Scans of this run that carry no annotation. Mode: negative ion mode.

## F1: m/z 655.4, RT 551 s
126.9, 13%
283.3, 5%
347.2, 13%
348.2, 4%
395.2, 4%
437.3, 14%
655.4, 100%

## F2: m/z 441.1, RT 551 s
126.9, 100%
281.2, 75%

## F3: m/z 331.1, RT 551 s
126.9, 65%
313.3, 17%
314.3, 16%
329.3, 100%
331.1, 31%
331.1, 21%

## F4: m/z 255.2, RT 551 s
237.2, 1%
255.2, 100%

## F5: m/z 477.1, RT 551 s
387.3, 75%
475.4, 100%

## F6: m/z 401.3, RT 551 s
126.9, 30%
227.2, 30%
259.2, 28%
401.3, 100%

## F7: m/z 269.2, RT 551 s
268.2, 17%
269.2, 100%

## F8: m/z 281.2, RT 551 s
190.9, 1%
281.2, 100%

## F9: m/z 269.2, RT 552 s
269.2, 100%

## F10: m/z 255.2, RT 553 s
237.2, 1%
255.2, 1%
255.2, 100%

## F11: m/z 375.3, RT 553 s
358.0, 100%

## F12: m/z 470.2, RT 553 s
238.1, 10%
390.3, 19%
391.3, 15%
391.3, 12%
408.3, 100%
409.3, 47%
410.3, 13%

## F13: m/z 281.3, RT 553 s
142.0, 2%
281.2, 100%
281.6, 2%

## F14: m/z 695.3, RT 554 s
126.9, 3%
411.3, 1%
447.1, 1%
448.1, 1%
677.4, 1%
695.2, 1%
695.2, 1%
695.3, 100%
695.4, 1%

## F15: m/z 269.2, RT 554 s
261.9, 2%
269.2, 100%

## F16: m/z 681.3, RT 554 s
126.9, 23%
427.3, 4%
447.1, 5%
681.3, 100%

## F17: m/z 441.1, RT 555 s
126.9, 100%
281.2, 18%

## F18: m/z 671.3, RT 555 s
126.9, 43%
269.2, 49%
282.3, 34%
671.3, 100%

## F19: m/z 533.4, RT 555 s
126.9, 31%
473.4, 100%
474.4, 45%
533.4, 12%

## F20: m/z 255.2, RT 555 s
237.2, 1%
255.2, 100%

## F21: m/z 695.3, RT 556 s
126.9, 2%
327.3, 1%
447.1, 1%
695.0, 1%
695.0, 1%
695.3, 2%
695.3, 100%

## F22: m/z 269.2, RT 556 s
251.2, 2%
269.2, 100%

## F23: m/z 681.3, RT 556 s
126.9, 28%
282.3, 5%
285.1, 5%
653.3, 5%
653.3, 8%
681.3, 100%

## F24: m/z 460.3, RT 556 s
266.1, 93%
286.2, 100%
352.3, 93%

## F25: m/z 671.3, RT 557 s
126.9, 68%
269.2, 18%
671.3, 100%

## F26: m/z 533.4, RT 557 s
126.9, 17%
255.2, 3%
473.4, 100%
474.4, 4%
474.4, 36%
475.4, 7%
533.4, 3%

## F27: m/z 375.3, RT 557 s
137.0, 100%

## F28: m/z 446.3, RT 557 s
167.1, 100%
367.2, 88%

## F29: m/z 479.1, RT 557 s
389.3, 100%

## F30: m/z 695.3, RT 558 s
126.9, 7%
255.2, 2%
408.7, 1%
695.3, 100%

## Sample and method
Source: Asparagopsis taxiformis
Instrument: Bruker timsTOF
Study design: Seasonal survey of the red alga Asparagopsis taxiformis at Mediterranean sites, linking metabolite profiles to season and seawater temperature. Extracts of gametophytes were separated into crude and vacuum liquid chromatography fractions and profiled by LC-MS/MS.
Preparation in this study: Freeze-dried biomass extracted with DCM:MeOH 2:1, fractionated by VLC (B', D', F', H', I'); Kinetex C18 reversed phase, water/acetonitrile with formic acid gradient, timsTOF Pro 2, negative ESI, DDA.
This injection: sampling year: 2021; time: Fall; material: gametophyte thalli; fractiontype: D'
Data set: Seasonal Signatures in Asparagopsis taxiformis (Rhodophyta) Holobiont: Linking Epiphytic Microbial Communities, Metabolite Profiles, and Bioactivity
